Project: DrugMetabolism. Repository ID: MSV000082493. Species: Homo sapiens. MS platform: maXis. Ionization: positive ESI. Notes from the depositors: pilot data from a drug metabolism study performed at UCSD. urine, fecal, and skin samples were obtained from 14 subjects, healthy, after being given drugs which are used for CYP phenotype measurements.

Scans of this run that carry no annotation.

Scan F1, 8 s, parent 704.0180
mz,intensity
644.013,100
645.012,17

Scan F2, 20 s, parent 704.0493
mz,intensity
643.904,6
644.009,100
645.006,21

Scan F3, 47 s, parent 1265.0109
mz,intensity
574.882,7
636.562,4
644.015,100
644.760,11
645.013,25
646.001,6
880.756,9
889.878,6
890.296,10
1083.624,9
1108.640,5
1131.668,5
1138.618,9
1186.233,5

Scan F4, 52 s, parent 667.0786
mz,intensity
170.965,9
311.013,6
371.891,10
404.835,9
448.890,5
466.862,5
475.988,8
539.999,6
557.872,5
557.999,9
558.048,13
562.742,6
594.845,8
621.983,6
622.027,100
623.027,14

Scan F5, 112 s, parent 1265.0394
mz,intensity
226.953,5
629.588,5
643.915,6
644.012,100
645.023,10
646.044,7
647.009,5
648.023,4
670.317,14
839.188,12
924.690,5
1009.798,6
1082.285,9
1165.831,5
1223.889,6

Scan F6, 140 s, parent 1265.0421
mz,intensity
643.961,6
644.018,100
645.006,14
646.018,12
692.739,5
772.755,4
861.128,6
1000.094,8
1077.615,7
1130.266,5
1163.408,6
1193.215,7
1205.703,4
1222.716,4

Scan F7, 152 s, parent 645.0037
mz,intensity
84.082,44
201.121,40
225.940,33
282.889,25
304.915,42
308.948,37
318.930,18
328.938,34
354.915,26
420.896,36
434.981,38
473.935,20
490.867,33
525.080,42
563.840,20
617.828,24
642.856,48
645.007,100

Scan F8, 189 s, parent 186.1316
mz,intensity
75.029,17
76.023,6
116.950,7
127.095,25
144.992,8
145.104,52
163.003,7
163.116,100
163.926,8
164.121,7
181.126,34
186.132,17

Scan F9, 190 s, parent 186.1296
mz,intensity
80.948,5
94.992,7
101.987,7
121.071,7
127.097,39
130.078,6
145.103,23
163.001,11
163.118,100
164.118,19
167.107,4
181.129,21
183.125,5
186.130,15

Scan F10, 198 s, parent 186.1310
mz,intensity
75.029,13
77.008,5
83.087,6
89.045,6
103.060,8
121.068,9
125.077,7
127.093,17
142.960,6
144.993,6
145.103,5
162.992,8
163.116,100
164.118,8
181.132,32
182.136,6
183.007,6
186.132,23

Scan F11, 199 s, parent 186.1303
mz,intensity
79.025,11
112.050,6
115.971,16
127.096,20
128.100,12
144.994,8
145.101,21
162.998,9
163.116,100
164.116,11
181.127,30
182.132,11
186.131,5

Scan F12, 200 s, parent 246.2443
mz,intensity
83.024,11
84.962,14
123.988,6
124.090,13
201.063,7
202.219,5
203.015,7
214.038,6
246.245,100

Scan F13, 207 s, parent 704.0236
mz,intensity
80.953,5
87.056,10
286.859,7
301.032,6
354.925,6
428.925,6
438.748,6
462.839,12
524.816,7
526.861,4
552.860,6
604.910,5
641.821,6
644.006,100
644.105,6
645.020,14
645.067,6
659.117,5

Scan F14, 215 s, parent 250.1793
mz,intensity
250.183,100

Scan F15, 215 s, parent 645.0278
mz,intensity
90.979,42
124.085,100
167.010,50
298.822,56
336.859,41
348.754,45
354.683,48
379.033,47
394.950,69
456.769,41
476.881,63
504.288,63
508.878,42
523.007,50
555.953,64
558.960,42
578.747,52
609.102,50

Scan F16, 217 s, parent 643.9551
mz,intensity
83.022,100
232.835,51
241.005,57
360.054,41
381.116,51
417.857,41
425.881,67
459.841,57
462.872,69
464.957,67
526.807,76
560.742,41
565.032,49
576.492,94
584.716,53
584.931,53
598.914,98
640.989,61

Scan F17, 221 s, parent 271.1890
mz,intensity
83.022,7
134.963,6
135.001,9
137.181,6
212.982,6
240.224,5
254.258,4
256.265,4
271.191,100

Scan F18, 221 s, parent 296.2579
mz,intensity
80.952,100
191.108,41
194.124,57
245.743,52
276.849,57

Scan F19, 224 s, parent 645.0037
mz,intensity
80.950,18
248.971,32
384.868,22
397.878,35
405.819,36
423.763,28
446.983,23
486.878,51
506.815,28
511.888,27
518.812,29
523.025,30
577.992,28
585.163,19
585.672,45
605.980,19
625.258,41
645.009,100

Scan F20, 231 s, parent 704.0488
mz,intensity
222.943,7
234.972,6
257.121,7
346.883,10
357.095,6
375.422,6
444.829,13
470.805,6
559.642,6
563.703,6
569.759,6
599.837,10
607.139,8
628.036,7
644.016,100
644.094,6
645.014,20
661.950,7

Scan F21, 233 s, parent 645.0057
mz,intensity
179.115,98
185.166,55
281.078,65
323.822,58
389.947,60
389.978,67
390.820,78
414.825,53
428.814,50
464.870,65
467.180,90
471.263,65
526.696,43
527.765,100
565.984,50
576.980,50
641.308,53

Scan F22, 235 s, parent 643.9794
mz,intensity
80.949,98
288.175,72
289.297,100
396.995,48
420.866,48
430.809,65
431.740,59
472.233,52
475.879,65
482.836,70
510.034,72
512.739,52
514.844,54
523.031,65
551.850,57
574.791,54
588.978,70
641.595,76

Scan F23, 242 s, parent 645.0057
mz,intensity
280.756,62
328.899,36
376.906,51
437.181,49
450.743,40
494.940,51
517.904,98
528.809,100
541.846,42
544.999,56
582.961,73
583.059,36
587.001,62
602.897,44
624.039,64

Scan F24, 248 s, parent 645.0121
mz,intensity
166.089,92
176.874,82
272.007,82
432.018,47
433.024,58
434.805,58
435.990,79
438.863,68
456.990,66
474.853,92
480.801,68
482.666,100
485.893,79
529.124,50
542.427,97
570.998,82
600.472,50
604.001,76

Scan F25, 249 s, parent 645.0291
mz,intensity
80.952,43
272.795,50
330.839,51
354.899,46
428.992,50
446.834,28
475.143,29
489.846,28
489.925,43
522.897,50
523.828,29
586.251,35
598.704,64
599.981,50
602.743,32
606.019,32
614.925,54
645.027,100

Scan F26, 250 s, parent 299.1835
mz,intensity
135.110,3
194.990,4
254.181,3
269.100,4
279.227,4
282.283,4
294.886,4
299.184,100

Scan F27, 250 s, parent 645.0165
mz,intensity
196.863,40
226.952,65
277.177,47
311.188,79
344.839,58
360.863,47
370.864,77
436.774,37
438.857,54
499.854,49
502.786,58
540.988,54
546.229,54
560.695,42
643.238,51
645.016,100

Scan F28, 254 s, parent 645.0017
mz,intensity
319.222,63
348.872,71
380.843,40
442.800,40
444.745,46
478.790,100
490.947,65
510.739,60
520.826,44
522.723,50
538.682,54
576.254,65
585.601,46
603.991,54
622.067,38
642.996,98

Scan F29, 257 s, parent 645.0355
mz,intensity
336.930,39
341.796,57
366.905,84
378.662,51
399.166,61
416.735,84
418.801,49
430.987,86
441.886,47
468.794,41
513.012,71
538.807,100
557.885,41
558.789,57
575.711,47
577.047,78
582.132,41
627.712,33

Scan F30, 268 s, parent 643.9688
mz,intensity
214.867,41
276.915,51
280.908,61
320.916,39
325.070,45
384.831,51
400.881,43
461.818,100
492.772,73
528.824,33
547.497,67
548.765,55
560.701,67
563.079,47
564.084,57
572.972,65
593.258,47

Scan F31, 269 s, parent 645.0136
mz,intensity
83.025,94
99.989,67
198.982,44
272.092,44
281.025,50
287.236,38
301.001,50
315.122,54
315.188,62
459.250,58
486.786,69
514.915,52
517.005,35
553.066,48
602.985,67
627.183,67
631.406,77
645.010,100

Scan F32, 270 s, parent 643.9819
mz,intensity
121.035,100
171.012,95
177.085,62
210.118,85
215.067,72
227.923,55
248.901,72
256.068,95
301.034,80
342.840,52
345.012,78
391.308,50
471.174,65
490.900,78
539.043,85
603.024,60
641.338,65
641.407,80

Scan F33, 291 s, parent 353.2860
mz,intensity
77.006,15
100.074,11
105.980,6
131.089,11
147.084,8
177.975,11
203.139,9
226.951,11
230.891,9
246.236,10
249.263,6
308.813,13
309.065,8
313.295,60
314.301,13
331.302,100
332.310,7
349.268,12

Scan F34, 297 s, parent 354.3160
mz,intensity
75.029,11
77.009,11
80.950,9
83.089,14
99.067,14
111.063,9
117.073,10
130.075,9
131.089,14
145.103,14
149.106,13
289.267,10
313.291,35
314.306,11
331.303,100
332.312,19
333.306,12
354.317,46

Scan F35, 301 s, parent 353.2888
mz,intensity
95.016,5
117.075,6
129.075,5
131.090,15
147.083,8
295.285,5
313.293,29
314.295,9
331.304,100
332.305,12
333.307,4
349.315,9
353.285,19

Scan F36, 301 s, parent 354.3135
mz,intensity
75.028,9
77.009,22
80.951,9
83.021,9
83.084,13
95.017,17
111.060,17
131.088,24
147.085,10
158.971,13
161.099,9
251.271,10
295.189,9
295.229,9
313.295,21
331.108,11
331.302,100
332.309,14

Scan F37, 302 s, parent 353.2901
mz,intensity
77.009,10
80.949,8
97.098,7
117.073,21
128.094,10
131.087,13
147.081,15
149.096,7
158.967,10
171.122,7
189.109,7
196.215,7
249.188,8
313.289,21
318.873,9
331.303,100
332.319,23
349.316,19

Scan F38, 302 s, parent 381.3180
mz,intensity
80.951,74
95.017,77
123.043,56
175.088,56
210.910,53
225.144,77
273.026,63
314.845,49
319.187,46
319.265,42
346.272,79
359.060,74
360.880,100
361.234,58

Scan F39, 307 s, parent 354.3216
mz,intensity
77.009,24
95.018,17
99.064,36
101.044,33
117.074,11
129.071,12
131.088,12
147.084,21
153.091,10
167.181,10
177.125,12
197.082,10
273.226,11
313.294,59
314.295,23
331.302,100
332.305,38
354.321,40

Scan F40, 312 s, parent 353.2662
mz,intensity
77.008,24
95.017,15
99.064,7
107.056,8
127.095,7
131.089,18
162.103,6
251.280,9
271.725,6
313.293,38
314.300,10
315.297,7
331.207,6
331.301,100
332.306,7
349.318,12
351.191,9
353.271,86

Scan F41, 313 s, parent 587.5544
mz,intensity
82.943,9
198.864,8
200.988,9
277.011,8
286.904,6
293.150,7
299.097,12
336.036,7
359.163,7
367.936,12
403.216,8
407.180,9
470.425,7
484.074,7
496.837,8
547.309,9
562.118,8
587.552,100

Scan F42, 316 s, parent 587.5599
mz,intensity
197.127,82
206.894,61
209.132,73
258.831,86
280.894,73
281.847,69
289.147,100
341.209,47
404.832,55
408.152,51
491.273,39
537.433,61
565.212,49
584.348,47
584.918,67
585.550,43

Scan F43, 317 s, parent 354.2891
mz,intensity
77.006,16
80.948,17
89.045,10
95.005,8
95.019,9
131.088,30
139.150,8
141.073,10
147.086,16
168.184,10
186.132,10
243.216,8
295.281,17
313.295,31
331.273,10
331.304,100
331.893,8
332.305,23

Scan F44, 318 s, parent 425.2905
mz,intensity
229.184,6
252.232,13
256.879,7
301.134,8
309.130,7
363.203,8
423.724,13
425.291,100

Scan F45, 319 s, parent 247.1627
mz,intensity
124.088,100
125.087,8
128.955,9
148.085,12
165.113,7
189.113,14
221.151,11
229.095,6
239.246,11

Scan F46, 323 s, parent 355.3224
mz,intensity
77.007,22
93.037,16
95.017,13
97.104,21
99.065,23
100.067,12
121.074,18
131.089,21
132.092,22
147.082,18
243.218,13
313.294,79
314.259,14
314.299,20
331.299,100
332.310,37
349.303,18
355.323,38

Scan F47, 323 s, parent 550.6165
mz,intensity
85.908,100
175.150,37
200.945,67
225.943,49
229.076,78
353.906,41
366.141,100
382.332,41
402.174,69
417.743,65
434.985,63
444.424,65
492.913,37
501.249,57
506.707,67
521.502,53
547.148,67
547.406,59

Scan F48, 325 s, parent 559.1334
mz,intensity
155.109,10
156.991,11
226.949,13
268.978,8
282.996,9
287.005,9
300.812,13
357.055,13
373.098,17
382.914,8
403.730,11
444.310,10
473.736,10
493.002,10
506.693,12
516.330,9
534.217,11
559.130,100

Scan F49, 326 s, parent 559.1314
mz,intensity
223.067,2
224.060,5
226.041,5
270.972,3
297.095,5
307.856,3
323.145,3
349.196,3
356.069,4
357.067,4
358.089,3
359.063,4
373.100,7
374.799,3
395.242,3
447.112,3
557.459,3
559.131,100

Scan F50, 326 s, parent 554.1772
mz,intensity
223.068,37
225.046,13
226.125,11
281.048,14
282.053,23
285.007,19
299.063,26
300.899,11
301.066,28
355.070,72
356.073,22
357.072,11
371.103,100
372.098,53
373.094,33
433.970,11
550.630,43
551.629,44

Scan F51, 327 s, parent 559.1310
mz,intensity
217.056,4
218.191,2
224.065,3
225.043,2
279.957,4
286.012,6
300.062,3
301.056,4
301.214,5
305.888,3
357.068,5
359.218,3
371.102,3
407.882,3
443.134,3
455.761,2
512.085,3
559.134,100

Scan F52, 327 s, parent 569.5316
mz,intensity
82.947,8
152.151,6
184.890,10
231.851,8
282.300,6
283.281,23
301.210,6
310.331,6
311.311,6
327.339,8
329.345,7
337.114,8
446.694,6
536.096,10
550.705,6
563.671,6
566.576,20
569.530,100

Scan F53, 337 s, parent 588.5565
mz,intensity
129.990,12
184.868,12
184.896,10
196.865,15
207.068,10
299.137,15
300.955,9
315.192,16
326.803,9
345.982,11
364.321,10
371.116,7
401.962,11
450.321,9
505.675,8
525.712,8
546.758,9
588.552,100

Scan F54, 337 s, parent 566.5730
mz,intensity
135.086,11
175.032,8
268.869,11
281.267,10
281.298,14
282.278,100
283.284,23
299.310,34
309.321,23
309.345,15
310.310,73
311.320,34
327.340,10
328.337,11
349.314,13
463.224,9
479.242,10
566.575,63

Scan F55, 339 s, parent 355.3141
mz,intensity
95.016,10
113.031,8
113.078,18
115.060,9
115.966,7
125.135,8
131.093,12
139.025,7
143.087,12
147.084,25
195.216,8
295.285,10
313.294,60
314.301,17
331.301,100
332.303,43
333.302,10
349.309,18

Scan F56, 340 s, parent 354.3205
mz,intensity
85.105,10
97.104,12
99.064,12
113.079,13
117.072,12
139.080,7
188.156,8
211.191,7
227.964,7
233.211,7
295.289,12
313.297,51
314.298,13
331.302,100
332.312,24
349.173,8
349.316,30
354.322,46

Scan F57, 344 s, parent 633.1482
mz,intensity
176.073,3
209.013,3
223.065,7
224.063,4
275.762,3
299.060,3
301.057,3
355.073,6
357.068,5
371.101,3
372.109,3
373.095,10
428.688,4
544.382,3
551.686,3
568.478,3
631.535,5
633.153,100

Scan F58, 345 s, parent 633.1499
mz,intensity
223.061,2
225.061,2
268.993,2
283.063,2
299.062,1
355.069,2
356.072,2
357.069,3
360.030,1
371.101,7
372.101,5
373.102,3
374.102,4
375.100,1
431.083,1
445.118,2
447.118,2
633.152,100

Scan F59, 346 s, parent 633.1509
mz,intensity
223.060,5
224.073,3
225.062,4
266.994,2
312.924,2
327.163,2
355.074,3
356.070,4
371.093,3
372.100,3
373.104,9
412.760,2
448.133,3
530.005,2
542.620,2
559.009,2
571.502,3
633.151,100

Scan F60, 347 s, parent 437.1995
mz,intensity
111.115,80
172.120,50
212.819,72
237.110,39
249.994,85
266.874,54
268.086,76
291.151,39
293.213,65
330.210,43
394.672,46
405.262,72
416.217,67
419.147,54
422.119,76
435.136,65
435.238,52
435.380,100

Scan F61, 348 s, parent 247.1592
mz,intensity
80.950,11
124.087,100
125.087,13
158.992,8
161.150,5
165.111,12
175.107,8
175.141,9
189.117,8
190.114,4
203.141,6
203.871,5
206.128,6
206.144,8
221.145,5

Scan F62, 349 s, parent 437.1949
mz,intensity
83.053,8
115.072,8
121.061,10
195.113,10
199.180,7
209.077,11
217.130,9
226.950,11
315.188,10
323.259,6
334.849,9
359.246,6
390.817,12
434.314,6
434.897,5
435.187,6
435.222,9
437.190,100

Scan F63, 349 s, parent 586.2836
mz,intensity
213.981,16
222.121,15
237.081,18
263.161,10
299.139,100
300.140,37
300.223,8
318.212,8
378.768,14
392.194,12
397.179,18
447.717,10
452.340,9
476.011,10
525.403,12
536.212,10
584.205,12
584.254,10

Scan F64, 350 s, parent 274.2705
mz,intensity
116.068,98
139.986,83
189.989,100
216.921,75
222.048,100
231.899,63
268.999,80

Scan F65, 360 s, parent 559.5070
mz,intensity
80.951,11
96.925,14
123.940,15
133.982,11
158.971,12
173.012,11
184.888,10
211.023,11
225.117,10
269.861,10
302.827,10
342.314,11
400.745,10
517.312,13
521.014,15
533.776,14
557.417,10
559.512,100

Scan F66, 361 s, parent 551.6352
mz,intensity
78.917,5
80.950,5
173.997,4
196.861,5
198.872,5
232.122,7
277.179,9
282.287,6
298.342,6
382.814,5
384.744,7
413.227,8
447.902,8
476.661,5
515.794,6
524.258,5
531.461,5
551.632,100

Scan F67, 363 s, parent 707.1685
mz,intensity
180.867,2
208.027,2
317.221,3
321.866,2
356.062,2
357.073,5
361.020,2
371.101,6
372.113,2
430.128,2
431.091,4
449.113,2
496.348,2
506.673,2
520.658,2
537.741,2
705.121,2
707.170,100

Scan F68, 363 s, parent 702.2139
mz,intensity
207.032,29
223.064,87
224.062,28
266.998,54
281.048,58
285.001,28
297.084,85
298.089,28
299.064,58
355.071,64
356.072,90
359.034,43
371.100,100
372.107,83
429.097,64
445.119,44
462.782,28
559.535,27

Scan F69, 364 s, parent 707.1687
mz,intensity
223.063,3
228.061,1
299.061,1
299.084,1
342.023,2
355.070,2
356.065,1
357.067,4
359.059,2
361.023,1
371.104,2
373.097,3
374.100,2
431.081,2
446.127,1
447.116,4
448.123,1
707.167,100

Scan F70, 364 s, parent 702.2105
mz,intensity
223.059,45
224.069,32
266.997,29
281.052,43
285.010,41
286.008,23
297.090,66
355.073,100
356.071,55
359.024,40
360.027,22
371.104,99
372.105,55
373.105,27
429.092,57
430.083,35
431.082,26
445.128,67

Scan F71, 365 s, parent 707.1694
mz,intensity
203.007,2
225.059,2
230.998,2
264.859,2
287.009,2
300.053,3
301.067,2
344.773,2
372.102,3
373.096,2
468.670,2
488.885,2
514.746,2
535.794,2
559.514,4
580.943,2
705.653,2
707.172,100

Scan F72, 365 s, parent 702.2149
mz,intensity
129.984,14
147.067,14
167.057,12
223.065,47
235.958,12
257.987,14
297.042,18
297.089,15
299.062,37
355.072,44
356.073,33
357.068,17
371.101,100
372.099,45
429.091,59
430.090,34
445.119,30
524.024,12

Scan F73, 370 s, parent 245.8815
mz,intensity
80.950,6
124.063,9
124.087,100
125.092,13
148.089,17
187.063,9
206.139,10

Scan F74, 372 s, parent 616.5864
mz,intensity
161.859,24
188.958,22
241.043,24
287.946,22
305.190,25
332.939,24
393.964,24
400.766,23
413.984,23
434.966,23
455.992,26
475.983,34
477.979,22
540.006,100
558.023,46
559.518,87
560.521,38
616.579,39
